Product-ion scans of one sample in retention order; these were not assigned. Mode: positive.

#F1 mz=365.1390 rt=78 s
peak 107.992 / 11
peak 127.035 / 11
peak 159.025 / 11
peak 173.070 / 10
peak 181.060 / 20
peak 182.973 / 10
peak 183.014 / 11
peak 183.095 / 26
peak 184.132 / 14
peak 195.102 / 10
peak 203.055 / 11
peak 205.084 / 17
peak 207.033 / 12
peak 207.096 / 11
peak 209.038 / 10
peak 222.071 / 12
peak 223.056 / 10
peak 227.110 / 13
peak 232.075 / 11
peak 237.079 / 11
peak 244.111 / 10
peak 267.128 / 10
peak 268.273 / 11
peak 281.062 / 14
peak 309.170 / 10
peak 328.677 / 10
peak 363.173 / 12
peak 365.135 / 100

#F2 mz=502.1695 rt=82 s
peak 85.954 / 68
peak 128.893 / 75
peak 143.106 / 75
peak 153.051 / 67
peak 157.137 / 94
peak 173.044 / 79
peak 181.087 / 78
peak 183.108 / 81
peak 199.059 / 70
peak 213.027 / 68
peak 213.111 / 71
peak 215.037 / 100
peak 240.058 / 98
peak 247.055 / 81
peak 247.806 / 70
peak 249.081 / 90
peak 282.026 / 76
peak 283.149 / 86
peak 286.054 / 89
peak 326.036 / 71
peak 330.124 / 70
peak 341.198 / 67
peak 343.098 / 81
peak 365.141 / 97
peak 371.873 / 68
peak 372.237 / 81
peak 401.160 / 86
peak 405.152 / 75

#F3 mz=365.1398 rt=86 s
peak 81.930 / 12
peak 118.015 / 13
peak 123.060 / 16
peak 137.067 / 16
peak 146.973 / 11
peak 167.073 / 22
peak 179.014 / 11
peak 179.062 / 11
peak 181.059 / 14
peak 183.095 / 38
peak 184.105 / 12
peak 188.078 / 11
peak 190.077 / 11
peak 194.234 / 13
peak 203.089 / 12
peak 205.143 / 21
peak 207.076 / 12
peak 213.070 / 12
peak 227.054 / 14
peak 235.081 / 12
peak 236.956 / 11
peak 243.102 / 11
peak 245.063 / 35
peak 253.102 / 12
peak 267.807 / 14
peak 349.876 / 12
peak 363.223 / 11
peak 365.137 / 100

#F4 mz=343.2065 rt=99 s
peak 50.939 / 4
peak 105.033 / 15
peak 106.980 / 4
peak 107.081 / 5
peak 134.053 / 7
peak 137.051 / 5
peak 143.015 / 6
peak 153.081 / 5
peak 163.077 / 13
peak 165.087 / 5
peak 181.083 / 5
peak 182.941 / 5
peak 183.040 / 5
peak 183.098 / 100
peak 184.107 / 5
peak 185.080 / 6
peak 189.081 / 7
peak 199.150 / 4
peak 201.026 / 5
peak 211.003 / 6
peak 223.103 / 6
peak 225.107 / 4
peak 235.026 / 4
peak 237.027 / 4
peak 249.016 / 4
peak 253.067 / 4
peak 278.066 / 5
peak 313.024 / 5

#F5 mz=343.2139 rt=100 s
peak 75.076 / 4
peak 105.032 / 8
peak 107.093 / 5
peak 116.015 / 5
peak 125.060 / 5
peak 139.022 / 5
peak 146.966 / 4
peak 151.007 / 4
peak 156.035 / 4
peak 163.077 / 20
peak 164.069 / 4
peak 165.066 / 4
peak 179.781 / 4
peak 181.084 / 12
peak 182.963 / 4
peak 183.099 / 100
peak 184.100 / 9
peak 185.105 / 4
peak 187.074 / 5
peak 207.013 / 4
peak 223.089 / 11
peak 224.183 / 4
peak 241.026 / 4
peak 251.230 / 5
peak 269.032 / 4
peak 271.078 / 5
peak 277.066 / 4
peak 329.875 / 4

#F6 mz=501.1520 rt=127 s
peak 54.068 / 13
peak 174.912 / 13
peak 181.093 / 15
peak 183.102 / 13
peak 188.037 / 12
peak 195.113 / 15
peak 199.139 / 14
peak 215.034 / 14
peak 215.057 / 12
peak 221.070 / 12
peak 233.033 / 14
peak 241.128 / 12
peak 267.118 / 16
peak 279.115 / 12
peak 285.160 / 14
peak 297.125 / 12
peak 299.148 / 25
peak 299.248 / 14
peak 303.022 / 12
peak 323.062 / 12
peak 325.035 / 12
peak 325.108 / 12
peak 343.107 / 12
peak 351.067 / 13
peak 404.060 / 12
peak 423.129 / 16
peak 441.301 / 13
peak 501.159 / 100

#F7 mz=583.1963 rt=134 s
peak 135.996 / 10
peak 147.110 / 10
peak 179.011 / 11
peak 185.042 / 11
peak 198.046 / 10
peak 219.079 / 9
peak 223.102 / 10
peak 226.127 / 12
peak 233.121 / 10
peak 238.772 / 10
peak 265.159 / 12
peak 270.116 / 12
peak 270.142 / 15
peak 283.162 / 10
peak 292.163 / 12
peak 297.138 / 11
peak 313.129 / 10
peak 325.211 / 10
peak 329.106 / 10
peak 339.143 / 11
peak 383.095 / 100
peak 384.095 / 29
peak 384.190 / 11
peak 385.106 / 10
peak 399.063 / 10
peak 403.149 / 12
peak 412.885 / 10
peak 471.258 / 12

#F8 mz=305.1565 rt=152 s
peak 91.055 / 11
peak 94.042 / 43
peak 98.975 / 10
peak 106.044 / 10
peak 107.049 / 10
peak 119.050 / 10
peak 122.037 / 72
peak 123.044 / 10
peak 127.051 / 11
peak 128.064 / 10
peak 128.991 / 10
peak 134.073 / 13
peak 135.042 / 10
peak 137.060 / 100
peak 138.061 / 36
peak 139.074 / 10
peak 149.053 / 11
peak 152.063 / 43
peak 153.070 / 47
peak 169.166 / 10
peak 180.991 / 10
peak 181.065 / 40
peak 187.055 / 11
peak 198.965 / 10
peak 226.966 / 12
peak 240.083 / 10
peak 294.104 / 12
peak 305.155 / 71

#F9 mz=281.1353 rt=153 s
peak 137.097 / 15
peak 146.044 / 15
peak 151.082 / 19
peak 152.047 / 15
peak 165.054 / 19
peak 167.064 / 17
peak 169.071 / 20
peak 184.040 / 16
peak 185.075 / 16
peak 185.095 / 19
peak 192.084 / 16
peak 194.054 / 15
peak 195.080 / 18
peak 205.084 / 17
peak 221.083 / 16
peak 225.782 / 17
peak 239.058 / 17
peak 245.121 / 18
peak 247.093 / 15
peak 247.137 / 15
peak 251.129 / 16
peak 263.246 / 18
peak 265.165 / 16
peak 273.115 / 16
peak 273.174 / 16
peak 278.853 / 17
peak 279.122 / 25
peak 281.134 / 100

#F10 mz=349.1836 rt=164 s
peak 80.090 / 5
peak 82.955 / 5
peak 95.012 / 8
peak 107.049 / 7
peak 109.028 / 8
peak 110.036 / 20
peak 111.044 / 15
peak 113.063 / 5
peak 125.059 / 67
peak 126.060 / 9
peak 127.039 / 17
peak 139.038 / 35
peak 140.042 / 11
peak 141.051 / 7
peak 153.055 / 91
peak 154.062 / 55
peak 155.036 / 18
peak 155.065 / 14
peak 157.107 / 5
peak 163.034 / 6
peak 165.071 / 7
peak 170.061 / 17
peak 178.075 / 7
peak 182.056 / 7
peak 185.081 / 100
peak 186.085 / 14
peak 209.081 / 5
peak 349.182 / 66

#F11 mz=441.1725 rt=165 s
peak 98.033 / 15
peak 101.003 / 16
peak 108.052 / 15
peak 111.082 / 16
peak 122.096 / 14
peak 129.070 / 17
peak 139.039 / 15
peak 147.089 / 19
peak 151.038 / 14
peak 153.088 / 18
peak 159.080 / 19
peak 165.102 / 14
peak 173.093 / 15
peak 178.127 / 16
peak 181.051 / 18
peak 191.076 / 15
peak 197.012 / 15
peak 209.084 / 17
peak 224.105 / 14
peak 241.142 / 26
peak 251.123 / 23
peak 253.139 / 14
peak 265.143 / 29
peak 286.118 / 15
peak 315.117 / 14
peak 362.118 / 14
peak 438.239 / 19
peak 441.174 / 100

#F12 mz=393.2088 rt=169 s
peak 46.969 / 6
peak 103.053 / 6
peak 121.032 / 5
peak 121.067 / 6
peak 125.026 / 5
peak 139.046 / 5
peak 143.089 / 5
peak 151.041 / 8
peak 161.100 / 5
peak 167.069 / 9
peak 179.071 / 6
peak 193.077 / 6
peak 195.121 / 5
peak 200.080 / 5
peak 202.990 / 5
peak 203.084 / 5
peak 207.173 / 5
peak 216.088 / 8
peak 224.141 / 5
peak 234.048 / 6
peak 240.116 / 5
peak 247.112 / 5
peak 283.089 / 5
peak 327.089 / 5
peak 347.793 / 6
peak 348.401 / 6
peak 374.420 / 7
peak 393.209 / 100

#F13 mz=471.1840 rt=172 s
peak 112.074 / 13
peak 137.023 / 14
peak 140.051 / 19
peak 145.108 / 12
peak 155.033 / 15
peak 178.076 / 13
peak 183.105 / 12
peak 187.074 / 13
peak 188.117 / 13
peak 191.101 / 13
peak 207.058 / 17
peak 219.065 / 13
peak 234.088 / 61
peak 235.092 / 15
peak 236.094 / 21
peak 243.089 / 13
peak 260.080 / 18
peak 279.083 / 15
peak 281.132 / 16
peak 282.147 / 15
peak 283.151 / 85
peak 284.151 / 17
peak 300.060 / 14
peak 301.105 / 15
peak 440.157 / 21
peak 468.176 / 24
peak 469.168 / 13
peak 471.184 / 100

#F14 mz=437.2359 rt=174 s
peak 107.047 / 5
peak 117.074 / 5
peak 136.041 / 5
peak 140.048 / 5
peak 145.063 / 5
peak 155.068 / 5
peak 159.085 / 5
peak 181.079 / 6
peak 189.061 / 6
peak 209.084 / 6
peak 215.078 / 5
peak 222.056 / 5
peak 236.048 / 6
peak 237.146 / 5
peak 251.081 / 5
peak 251.125 / 13
peak 253.108 / 6
peak 277.105 / 5
peak 281.126 / 8
peak 282.133 / 7
peak 290.056 / 7
peak 304.142 / 5
peak 305.159 / 6
peak 324.684 / 6
peak 366.193 / 6
peak 368.148 / 5
peak 370.716 / 5
peak 437.235 / 100

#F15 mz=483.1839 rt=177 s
peak 103.057 / 12
peak 110.037 / 12
peak 137.062 / 43
peak 143.070 / 14
peak 147.042 / 16
peak 181.048 / 31
peak 184.075 / 17
peak 193.049 / 13
peak 205.058 / 21
peak 210.068 / 14
peak 223.101 / 12
peak 225.107 / 12
peak 226.117 / 13
peak 233.055 / 12
peak 234.054 / 13
peak 239.123 / 16
peak 253.139 / 17
peak 265.133 / 22
peak 275.018 / 12
peak 281.141 / 24
peak 283.150 / 13
peak 286.123 / 13
peak 297.158 / 16
peak 301.094 / 12
peak 368.125 / 12
peak 417.687 / 12
peak 481.261 / 76
peak 483.181 / 100

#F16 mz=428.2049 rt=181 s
peak 104.104 / 14
peak 125.001 / 37
peak 142.076 / 12
peak 157.062 / 9
peak 158.069 / 15
peak 159.082 / 10
peak 166.063 / 13
peak 169.071 / 9
peak 170.005 / 9
peak 173.094 / 11
peak 175.076 / 14
peak 184.073 / 100
peak 185.078 / 10
peak 187.121 / 10
peak 189.094 / 10
peak 195.146 / 9
peak 196.164 / 10
peak 205.092 / 9
peak 215.135 / 11
peak 216.140 / 9
peak 217.048 / 16
peak 219.098 / 15
peak 229.017 / 9
peak 233.109 / 12
peak 233.128 / 13
peak 245.140 / 13
peak 249.091 / 11
peak 426.178 / 12

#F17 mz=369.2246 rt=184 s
peak 107.046 / 17
peak 107.085 / 11
peak 117.039 / 11
peak 119.085 / 10
peak 138.035 / 10
peak 139.043 / 10
peak 140.075 / 12
peak 141.072 / 12
peak 143.103 / 10
peak 149.055 / 13
peak 160.095 / 10
peak 161.095 / 12
peak 163.113 / 10
peak 173.081 / 11
peak 185.126 / 11
peak 187.076 / 10
peak 189.053 / 10
peak 197.079 / 11
peak 199.097 / 10
peak 225.074 / 13
peak 266.092 / 11
peak 282.119 / 11
peak 323.170 / 10
peak 349.145 / 10
peak 351.206 / 12
peak 367.168 / 44
peak 367.204 / 28
peak 369.221 / 100

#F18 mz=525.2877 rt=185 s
peak 104.890 / 2
peak 123.042 / 3
peak 139.036 / 3
peak 151.039 / 2
peak 167.068 / 2
peak 176.075 / 2
peak 181.049 / 14
peak 219.103 / 6
peak 220.106 / 3
peak 232.070 / 2
peak 237.085 / 2
peak 249.106 / 3
peak 251.119 / 4
peak 265.144 / 5
peak 266.146 / 3
peak 267.123 / 3
peak 267.155 / 4
peak 279.117 / 3
peak 281.138 / 11
peak 283.154 / 6
peak 293.139 / 2
peak 295.111 / 3
peak 295.160 / 3
peak 299.141 / 2
peak 301.143 / 2
peak 307.149 / 2
peak 323.146 / 2
peak 525.287 / 100

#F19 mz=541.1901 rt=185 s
peak 92.057 / 15
peak 143.084 / 13
peak 149.063 / 14
peak 151.041 / 17
peak 161.057 / 17
peak 163.075 / 14
peak 181.050 / 50
peak 205.051 / 21
peak 227.122 / 13
peak 234.086 / 16
peak 237.112 / 14
peak 249.106 / 14
peak 265.133 / 17
peak 267.161 / 19
peak 281.138 / 36
peak 284.160 / 19
peak 295.114 / 18
peak 297.135 / 20
peak 309.171 / 15
peak 329.081 / 29
peak 367.182 / 23
peak 479.191 / 20
peak 480.188 / 23
peak 481.274 / 20
peak 523.260 / 16
peak 539.201 / 18
peak 539.277 / 38
peak 541.186 / 100

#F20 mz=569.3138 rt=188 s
peak 125.010 / 2
peak 137.058 / 4
peak 142.094 / 2
peak 151.037 / 3
peak 181.049 / 5
peak 205.049 / 4
peak 206.093 / 2
peak 225.098 / 2
peak 238.020 / 2
peak 267.118 / 2
peak 267.156 / 5
peak 268.159 / 2
peak 297.166 / 2
peak 303.113 / 2
peak 307.151 / 3
peak 309.164 / 2
peak 311.183 / 2
peak 323.145 / 9
peak 324.152 / 3
peak 325.162 / 2
peak 325.193 / 4
peak 326.198 / 2
peak 338.164 / 2
peak 387.121 / 2
peak 431.907 / 2
peak 565.612 / 2
peak 567.192 / 2
peak 569.314 / 100

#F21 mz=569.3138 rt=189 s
peak 119.051 / 5
peak 121.067 / 4
peak 125.020 / 4
peak 130.904 / 4
peak 151.035 / 6
peak 155.080 / 4
peak 165.056 / 4
peak 166.086 / 4
peak 171.033 / 6
peak 175.127 / 4
peak 181.047 / 8
peak 205.049 / 4
peak 219.061 / 4
peak 230.116 / 4
peak 235.032 / 4
peak 251.124 / 5
peak 265.142 / 5
peak 267.152 / 5
peak 283.153 / 8
peak 291.118 / 4
peak 307.108 / 6
peak 307.151 / 11
peak 309.166 / 10
peak 311.148 / 7
peak 323.145 / 21
peak 324.157 / 5
peak 567.207 / 4
peak 569.316 / 100

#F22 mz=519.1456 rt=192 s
peak 176.049 / 15
peak 177.055 / 13
peak 180.860 / 14
peak 181.046 / 27
peak 182.059 / 23
peak 194.053 / 15
peak 204.071 / 13
peak 218.106 / 13
peak 221.041 / 13
peak 247.090 / 20
peak 257.132 / 14
peak 265.104 / 14
peak 267.155 / 25
peak 268.159 / 25
peak 275.117 / 29
peak 277.102 / 14
peak 277.141 / 21
peak 281.137 / 15
peak 291.115 / 26
peak 307.153 / 16
peak 311.127 / 13
peak 322.166 / 17
peak 323.149 / 14
peak 333.129 / 22
peak 335.062 / 14
peak 365.092 / 14
peak 388.046 / 14
peak 519.147 / 100

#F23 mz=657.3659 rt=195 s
peak 108.024 / 6
peak 123.043 / 16
peak 125.078 / 6
peak 138.047 / 6
peak 151.041 / 20
peak 153.060 / 7
peak 163.075 / 9
peak 167.074 / 6
peak 175.108 / 6
peak 181.049 / 56
peak 182.054 / 8
peak 205.086 / 7
peak 217.089 / 7
peak 267.155 / 10
peak 291.165 / 9
peak 295.093 / 6
peak 307.096 / 7
peak 325.095 / 9
peak 325.189 / 9
peak 345.099 / 6
peak 369.225 / 8
peak 370.228 / 9
peak 401.124 / 7
peak 412.175 / 7
peak 428.238 / 6
peak 443.313 / 6
peak 507.277 / 6
peak 657.369 / 100

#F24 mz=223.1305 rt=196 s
peak 95.097 / 9
peak 96.059 / 10
peak 103.055 / 8
peak 116.981 / 8
peak 121.069 / 8
peak 128.062 / 9
peak 130.073 / 10
peak 135.085 / 13
peak 142.064 / 8
peak 144.090 / 8
peak 151.063 / 9
peak 156.077 / 10
peak 160.092 / 11
peak 170.112 / 9
peak 173.028 / 14
peak 173.094 / 8
peak 174.100 / 10
peak 175.064 / 12
peak 177.093 / 13
peak 177.129 / 11
peak 185.050 / 9
peak 201.089 / 8
peak 205.106 / 9
peak 207.099 / 12
peak 207.139 / 10
peak 214.119 / 13
peak 220.120 / 8
peak 223.131 / 100

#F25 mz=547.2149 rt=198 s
peak 67.892 / 11
peak 71.876 / 11
peak 103.126 / 12
peak 109.063 / 15
peak 133.101 / 11
peak 146.102 / 11
peak 148.031 / 13
peak 151.041 / 13
peak 167.069 / 13
peak 181.052 / 20
peak 188.038 / 10
peak 193.076 / 15
peak 224.985 / 11
peak 257.072 / 11
peak 259.155 / 11
peak 265.157 / 12
peak 267.157 / 97
peak 268.158 / 18
peak 275.097 / 12
peak 291.119 / 14
peak 303.115 / 20
peak 305.133 / 20
peak 307.148 / 54
peak 308.147 / 13
peak 357.118 / 11
peak 509.906 / 10
peak 545.289 / 15
peak 547.218 / 100

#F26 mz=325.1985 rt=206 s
peak 56.085 / 18
peak 91.051 / 15
peak 103.054 / 14
peak 109.104 / 18
peak 111.078 / 13
peak 111.848 / 16
peak 114.029 / 13
peak 119.082 / 13
peak 123.077 / 14
peak 126.062 / 14
peak 128.062 / 15
peak 131.077 / 13
peak 135.078 / 16
peak 151.047 / 15
peak 153.074 / 14
peak 159.112 / 14
peak 182.071 / 18
peak 187.114 / 16
peak 189.086 / 19
peak 190.994 / 13
peak 199.054 / 15
peak 209.101 / 16
peak 237.020 / 14
peak 306.233 / 15
peak 307.187 / 15
peak 323.138 / 13
peak 323.183 / 19
peak 325.198 / 100

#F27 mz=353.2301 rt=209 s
peak 107.051 / 11
peak 108.073 / 11
peak 111.078 / 12
peak 123.053 / 11
peak 130.104 / 11
peak 147.067 / 11
peak 150.097 / 11
peak 156.090 / 10
peak 167.083 / 15
peak 181.053 / 11
peak 185.118 / 12
peak 190.017 / 11
peak 191.082 / 15
peak 195.099 / 11
peak 199.108 / 13
peak 205.135 / 12
peak 209.075 / 10
peak 223.129 / 24
peak 236.082 / 11
peak 237.107 / 14
peak 247.059 / 12
peak 290.199 / 11
peak 293.166 / 11
peak 333.168 / 32
peak 335.212 / 22
peak 336.188 / 12
peak 351.179 / 100
peak 353.229 / 43

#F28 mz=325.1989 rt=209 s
peak 99.046 / 7
peak 105.084 / 8
peak 110.976 / 13
peak 115.053 / 8
peak 119.085 / 7
peak 123.005 / 12
peak 128.939 / 8
peak 131.072 / 8
peak 132.057 / 13
peak 141.077 / 9
peak 142.077 / 14
peak 144.042 / 7
peak 146.135 / 7
peak 148.113 / 7
peak 154.877 / 10
peak 161.054 / 8
peak 170.997 / 8
peak 178.090 / 10
peak 181.049 / 13
peak 212.085 / 8
peak 216.176 / 9
peak 241.044 / 8
peak 244.021 / 7
peak 263.123 / 7
peak 271.009 / 8
peak 273.035 / 11
peak 323.181 / 21
peak 325.199 / 100

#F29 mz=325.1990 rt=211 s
peak 97.073 / 12
peak 102.059 / 11
peak 107.092 / 9
peak 121.030 / 9
peak 122.036 / 15
peak 124.010 / 11
peak 133.070 / 13
peak 135.077 / 10
peak 136.069 / 10
peak 137.061 / 15
peak 138.032 / 19
peak 140.065 / 11
peak 145.078 / 11
peak 153.056 / 10
peak 159.119 / 12
peak 162.968 / 10
peak 163.105 / 10
peak 176.110 / 10
peak 179.086 / 10
peak 181.049 / 61
peak 182.049 / 14
peak 193.019 / 9
peak 195.079 / 14
peak 213.128 / 10
peak 262.018 / 9
peak 280.062 / 9
peak 323.183 / 17
peak 325.199 / 100

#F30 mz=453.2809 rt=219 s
peak 49.954 / 4
peak 119.087 / 5
peak 123.079 / 4
peak 125.058 / 8
peak 153.101 / 5
peak 173.128 / 4
peak 175.080 / 4
peak 176.052 / 4
peak 181.054 / 4
peak 182.055 / 5
peak 183.186 / 5
peak 185.141 / 4
peak 190.997 / 4
peak 192.070 / 4
peak 209.164 / 4
peak 225.072 / 5
peak 235.996 / 4
peak 246.060 / 4
peak 249.151 / 10
peak 253.105 / 4
peak 300.684 / 6
peak 312.816 / 4
peak 316.212 / 5
peak 337.148 / 5
peak 433.247 / 11
peak 435.272 / 25
peak 451.261 / 40
peak 453.281 / 100

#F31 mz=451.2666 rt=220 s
peak 61.948 / 9
peak 91.052 / 9
peak 98.986 / 8
peak 123.045 / 10
peak 125.093 / 12
peak 147.045 / 8
peak 152.064 / 8
peak 157.956 / 8
peak 161.863 / 9
peak 181.051 / 9
peak 183.084 / 14
peak 223.059 / 8
peak 223.089 / 8
peak 229.957 / 8
peak 237.146 / 10
peak 246.078 / 8
peak 251.126 / 13
peak 257.075 / 8
peak 267.155 / 19
peak 268.162 / 10
peak 290.138 / 8
peak 309.082 / 9
peak 351.172 / 12
peak 433.257 / 23
peak 434.230 / 10
peak 435.273 / 20
peak 449.241 / 24
peak 451.269 / 100

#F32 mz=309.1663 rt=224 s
peak 67.928 / 14
peak 105.074 / 26
peak 115.068 / 18
peak 119.098 / 17
peak 123.075 / 14
peak 123.093 / 15
peak 133.099 / 28
peak 135.081 / 14
peak 141.093 / 14
peak 147.079 / 26
peak 149.098 / 14
peak 151.112 / 16
peak 155.036 / 36
peak 161.077 / 15
peak 167.074 / 24
peak 168.079 / 16
peak 176.123 / 18
peak 177.053 / 15
peak 180.080 / 21
peak 181.055 / 16
peak 193.069 / 15
peak 207.100 / 14
peak 219.144 / 14
peak 230.910 / 14
peak 249.149 / 19
peak 265.175 / 19
peak 307.202 / 29
peak 309.167 / 100

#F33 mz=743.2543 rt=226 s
peak 105.071 / 31
peak 123.042 / 43
peak 137.093 / 33
peak 149.101 / 30
peak 165.086 / 55
peak 171.111 / 28
peak 177.091 / 28
peak 181.049 / 100
peak 195.111 / 28
peak 207.116 / 30
peak 217.083 / 29
peak 231.105 / 33
peak 237.135 / 31
peak 253.151 / 29
peak 261.088 / 36
peak 309.130 / 36
peak 337.096 / 46
peak 351.201 / 30
peak 365.226 / 30
peak 379.212 / 28
peak 385.213 / 31
peak 403.170 / 27
peak 405.188 / 27
peak 405.214 / 28
peak 419.214 / 31
peak 438.259 / 29
peak 739.426 / 32
peak 740.208 / 30

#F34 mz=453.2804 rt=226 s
peak 70.002 / 6
peak 95.029 / 5
peak 105.072 / 7
peak 109.104 / 5
peak 136.072 / 5
peak 137.060 / 7
peak 153.059 / 9
peak 163.039 / 5
peak 171.119 / 9
peak 195.108 / 9
peak 195.138 / 5
peak 233.975 / 5
peak 249.146 / 8
peak 250.137 / 5
peak 251.132 / 10
peak 255.054 / 5
peak 269.124 / 5
peak 276.047 / 5
peak 303.165 / 6
peak 333.125 / 6
peak 335.151 / 6
peak 353.192 / 7
peak 433.243 / 10
peak 435.268 / 17
peak 437.281 / 5
peak 450.262 / 7
peak 451.264 / 79
peak 453.280 / 100

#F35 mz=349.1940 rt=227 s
peak 91.053 / 38
peak 105.071 / 48
peak 107.051 / 87
peak 116.062 / 52
peak 117.073 / 43
peak 127.904 / 39
peak 128.063 / 42
peak 131.084 / 38
peak 133.060 / 41
peak 135.040 / 34
peak 139.030 / 34
peak 144.057 / 52
peak 145.068 / 55
peak 156.112 / 37
peak 157.090 / 54
peak 171.117 / 34
peak 173.060 / 42
peak 181.049 / 68
peak 193.088 / 34
peak 203.143 / 37
peak 221.086 / 34
peak 226.101 / 38
peak 249.141 / 38
peak 249.166 / 39
peak 276.148 / 34
peak 304.163 / 34
peak 343.313 / 37
peak 347.191 / 100

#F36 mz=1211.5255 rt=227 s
peak 147.045 / 2
peak 151.041 / 3
peak 151.069 / 2
peak 167.072 / 2
peak 175.034 / 2
peak 177.091 / 3
peak 181.092 / 2
peak 195.127 / 2
peak 207.063 / 2
peak 251.097 / 2
peak 253.080 / 3
peak 256.177 / 2
peak 331.114 / 3
peak 343.115 / 3
peak 345.125 / 2
peak 449.215 / 2
peak 483.781 / 2
peak 607.204 / 2
peak 615.240 / 14
peak 616.239 / 6
peak 617.256 / 100
peak 618.142 / 2
peak 618.258 / 35
peak 619.255 / 7
peak 619.360 / 2
peak 620.260 / 3
peak 621.180 / 2
peak 626.244 / 2

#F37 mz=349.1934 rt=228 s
peak 107.130 / 12
peak 110.102 / 12
peak 112.996 / 13
peak 119.083 / 12
peak 122.032 / 12
peak 143.089 / 17
peak 153.090 / 13
peak 161.090 / 22
peak 168.921 / 12
peak 173.057 / 12
peak 175.109 / 12
peak 179.046 / 12
peak 181.093 / 20
peak 187.126 / 13
peak 205.091 / 12
peak 207.097 / 22
peak 208.920 / 12
peak 220.108 / 14
peak 237.137 / 12
peak 244.114 / 13
peak 249.105 / 12
peak 251.136 / 15
peak 305.182 / 19
peak 319.154 / 12
peak 331.177 / 13
peak 331.202 / 21
peak 347.184 / 22
peak 349.198 / 100

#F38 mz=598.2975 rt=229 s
peak 107.051 / 8
peak 124.999 / 15
peak 135.079 / 6
peak 153.054 / 4
peak 166.058 / 4
peak 167.071 / 12
peak 173.063 / 4
peak 177.059 / 4
peak 184.074 / 100
peak 185.077 / 4
peak 187.071 / 4
peak 187.115 / 4
peak 209.129 / 4
peak 217.086 / 6
peak 236.161 / 4
peak 316.112 / 4
peak 335.177 / 4
peak 337.206 / 7
peak 353.155 / 5
peak 381.230 / 4
peak 455.262 / 5
peak 481.286 / 7
peak 493.287 / 5
peak 579.348 / 4
peak 595.344 / 19
peak 596.350 / 14
peak 598.293 / 7
peak 598.306 / 7

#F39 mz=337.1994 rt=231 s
peak 91.055 / 8
peak 107.046 / 8
peak 125.064 / 10
peak 134.092 / 9
peak 135.088 / 9
peak 137.102 / 11
peak 141.070 / 9
peak 142.077 / 9
peak 147.011 / 8
peak 149.054 / 10
peak 153.088 / 9
peak 161.130 / 9
peak 163.004 / 8
peak 164.054 / 10
peak 164.082 / 16
peak 169.089 / 8
peak 177.083 / 9
peak 181.090 / 9
peak 190.072 / 9
peak 196.103 / 9
peak 223.121 / 8
peak 235.132 / 8
peak 265.039 / 9
peak 275.172 / 8
peak 279.158 / 11
peak 321.223 / 12
peak 335.179 / 9
peak 337.198 / 100

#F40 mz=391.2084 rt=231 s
peak 95.083 / 11
peak 118.063 / 12
peak 128.062 / 11
peak 129.103 / 11
peak 148.048 / 12
peak 167.066 / 32
peak 173.063 / 11
peak 179.097 / 13
peak 182.068 / 14
peak 182.159 / 14
peak 192.092 / 11
peak 211.113 / 11
peak 219.071 / 18
peak 221.108 / 17
peak 235.075 / 11
peak 248.088 / 12
peak 249.141 / 16
peak 251.122 / 17
peak 255.061 / 11
peak 260.324 / 11
peak 268.104 / 11
peak 288.176 / 11
peak 296.102 / 14
peak 314.123 / 11
peak 333.168 / 21
peak 373.193 / 11
peak 375.211 / 14
peak 391.211 / 100

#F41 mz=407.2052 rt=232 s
peak 103.056 / 30
peak 107.087 / 17
peak 109.061 / 23
peak 111.086 / 24
peak 112.875 / 20
peak 120.050 / 17
peak 121.065 / 40
peak 125.100 / 18
peak 140.046 / 17
peak 161.057 / 18
peak 162.798 / 19
peak 167.109 / 19
peak 178.068 / 19
peak 181.047 / 23
peak 183.100 / 17
peak 185.069 / 21
peak 233.111 / 48
peak 235.133 / 24
peak 251.124 / 100
peak 252.130 / 48
peak 265.139 / 20
peak 293.138 / 40
peak 307.148 / 23
peak 389.208 / 32
peak 392.209 / 19
peak 405.185 / 20
peak 405.252 / 26
peak 407.202 / 86

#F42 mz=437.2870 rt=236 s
peak 63.910 / 5
peak 123.053 / 5
peak 125.059 / 5
peak 130.074 / 5
peak 149.093 / 5
peak 151.073 / 8
peak 159.120 / 5
peak 163.077 / 5
peak 165.921 / 5
peak 167.069 / 7
peak 169.045 / 6
peak 183.035 / 5
peak 190.077 / 5
peak 199.877 / 5
peak 201.249 / 5
peak 202.147 / 5
peak 221.071 / 5
peak 226.101 / 5
peak 295.147 / 6
peak 309.170 / 5
peak 377.221 / 8
peak 417.219 / 6
peak 418.230 / 8
peak 418.293 / 5
peak 419.236 / 6
peak 419.283 / 8
peak 435.234 / 49
peak 437.285 / 100

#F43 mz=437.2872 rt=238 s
peak 117.067 / 10
peak 120.019 / 8
peak 121.066 / 8
peak 158.987 / 10
peak 165.066 / 9
peak 167.027 / 8
peak 167.070 / 9
peak 168.081 / 11
peak 175.112 / 8
peak 180.035 / 8
peak 209.109 / 8
peak 215.148 / 8
peak 219.100 / 8
peak 222.084 / 8
peak 230.092 / 9
peak 240.144 / 9
peak 248.069 / 9
peak 265.144 / 13
peak 280.252 / 8
peak 295.083 / 10
peak 317.023 / 8
peak 335.171 / 14
peak 338.211 / 8
peak 349.137 / 10
peak 377.221 / 14
peak 419.279 / 14
peak 435.236 / 68
peak 437.286 / 100

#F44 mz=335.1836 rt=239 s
peak 93.056 / 6
peak 93.069 / 6
peak 104.059 / 6
peak 105.066 / 6
peak 109.102 / 6
peak 119.076 / 6
peak 123.045 / 7
peak 148.074 / 6
peak 167.070 / 18
peak 168.095 / 6
peak 170.054 / 6
peak 173.992 / 5
peak 174.988 / 6
peak 175.072 / 5
peak 192.089 / 11
peak 193.071 / 5
peak 197.096 / 5
peak 200.080 / 8
peak 219.162 / 6
peak 247.030 / 6
peak 249.157 / 6
peak 256.084 / 6
peak 269.949 / 7
peak 300.212 / 6
peak 317.151 / 6
peak 319.190 / 10
peak 329.979 / 6
peak 335.181 / 100

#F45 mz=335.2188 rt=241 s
peak 67.054 / 68
peak 80.997 / 79
peak 89.006 / 65
peak 100.863 / 60
peak 106.073 / 60
peak 118.041 / 68
peak 123.051 / 83
peak 130.068 / 65
peak 137.020 / 61
peak 139.015 / 71
peak 147.110 / 64
peak 151.041 / 73
peak 156.052 / 65
peak 163.042 / 86
peak 165.087 / 66
peak 172.785 / 93
peak 173.094 / 62
peak 180.219 / 77
peak 192.089 / 65
peak 195.091 / 64
peak 212.044 / 64
peak 251.144 / 68
peak 261.178 / 73
peak 277.138 / 62
peak 313.883 / 64
peak 319.193 / 69
peak 333.167 / 100
peak 333.226 / 75

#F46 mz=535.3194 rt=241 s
peak 121.067 / 13
peak 137.062 / 16
peak 145.101 / 13
peak 147.044 / 19
peak 161.058 / 19
peak 181.082 / 16
peak 207.103 / 14
peak 235.133 / 15
peak 251.120 / 21
peak 279.163 / 15
peak 281.085 / 14
peak 295.149 / 21
peak 318.121 / 12
peak 319.190 / 28
peak 320.194 / 28
peak 322.107 / 12
peak 347.187 / 15
peak 349.170 / 12
peak 356.110 / 14
peak 377.227 / 13
peak 419.242 / 16
peak 421.218 / 21
peak 433.216 / 12
peak 439.265 / 16
peak 459.255 / 13
peak 515.281 / 14
peak 533.311 / 34
peak 535.320 / 100

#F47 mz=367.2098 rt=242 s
peak 107.087 / 8
peak 116.055 / 8
peak 124.077 / 7
peak 124.991 / 16
peak 125.058 / 9
peak 129.070 / 8
peak 135.084 / 8
peak 135.118 / 8
peak 150.092 / 7
peak 153.090 / 9
peak 161.904 / 8
peak 163.072 / 7
peak 165.097 / 7
peak 167.071 / 8
peak 173.097 / 12
peak 178.074 / 10
peak 189.127 / 8
peak 191.108 / 9
peak 192.153 / 8
peak 264.073 / 8
peak 285.006 / 8
peak 289.144 / 8
peak 305.152 / 8
peak 307.191 / 12
peak 349.198 / 12
peak 365.159 / 12
peak 365.227 / 16
peak 367.208 / 100

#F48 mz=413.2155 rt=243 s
peak 103.057 / 16
peak 105.037 / 18
peak 121.094 / 18
peak 123.082 / 23
peak 124.991 / 17
peak 131.052 / 18
peak 145.099 / 17
peak 146.070 / 26
peak 151.035 / 16
peak 151.089 / 17
peak 153.090 / 40
peak 159.069 / 19
peak 161.080 / 18
peak 165.091 / 17
peak 167.070 / 22
peak 169.099 / 17
peak 171.104 / 25
peak 181.047 / 19
peak 191.040 / 16
peak 192.037 / 28
peak 198.141 / 16
peak 206.127 / 17
peak 227.125 / 16
peak 241.092 / 25
peak 254.055 / 16
peak 267.125 / 25
peak 411.217 / 18
peak 413.219 / 100

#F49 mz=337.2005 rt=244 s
peak 65.991 / 10
peak 98.035 / 10
peak 105.070 / 10
peak 115.049 / 10
peak 120.074 / 10
peak 121.081 / 11
peak 122.039 / 18
peak 143.084 / 10
peak 145.070 / 10
peak 147.079 / 10
peak 149.097 / 11
peak 162.105 / 11
peak 165.018 / 11
peak 167.073 / 22
peak 167.106 / 11
peak 186.066 / 11
peak 199.105 / 18
peak 200.159 / 10
peak 222.051 / 10
peak 249.157 / 16
peak 276.170 / 10
peak 281.042 / 11
peak 281.122 / 10
peak 299.978 / 11
peak 301.174 / 11
peak 335.179 / 31
peak 335.228 / 12
peak 337.199 / 100

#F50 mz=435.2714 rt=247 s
peak 91.061 / 3
peak 123.047 / 4
peak 123.083 / 4
peak 149.057 / 3
peak 149.097 / 4
peak 159.047 / 3
peak 161.096 / 3
peak 171.098 / 3
peak 181.047 / 3
peak 182.055 / 3
peak 201.136 / 3
peak 212.082 / 3
peak 249.141 / 3
peak 251.127 / 5
peak 252.134 / 4
peak 291.191 / 4
peak 319.149 / 5
peak 333.186 / 3
peak 335.185 / 6
peak 336.182 / 4
peak 391.204 / 3
peak 417.219 / 3
peak 417.253 / 6
peak 418.222 / 3
peak 418.271 / 3
peak 433.213 / 9
peak 433.256 / 6
peak 435.271 / 100

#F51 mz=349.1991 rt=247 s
peak 91.049 / 5
peak 125.993 / 6
peak 126.054 / 6
peak 127.026 / 6
peak 128.058 / 8
peak 149.890 / 6
peak 153.056 / 6
peak 155.182 / 7
peak 156.097 / 6
peak 157.097 / 6
peak 159.117 / 6
peak 167.107 / 7
peak 172.057 / 7
peak 174.111 / 6
peak 191.123 / 8
peak 195.096 / 6
peak 204.987 / 7
peak 231.228 / 6
peak 233.108 / 6
peak 247.130 / 6
peak 269.897 / 6
peak 289.146 / 7
peak 291.185 / 6
peak 331.189 / 8
peak 338.862 / 6
peak 347.124 / 7
peak 347.190 / 6
peak 349.198 / 100

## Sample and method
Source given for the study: Homo sapiens
Mass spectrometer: maXis
Preparation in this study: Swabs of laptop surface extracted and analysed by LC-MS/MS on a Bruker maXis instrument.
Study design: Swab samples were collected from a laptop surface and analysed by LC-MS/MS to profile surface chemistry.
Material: laptop surface swab
Setting: laptop surface
Data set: laptop v3
MassIVE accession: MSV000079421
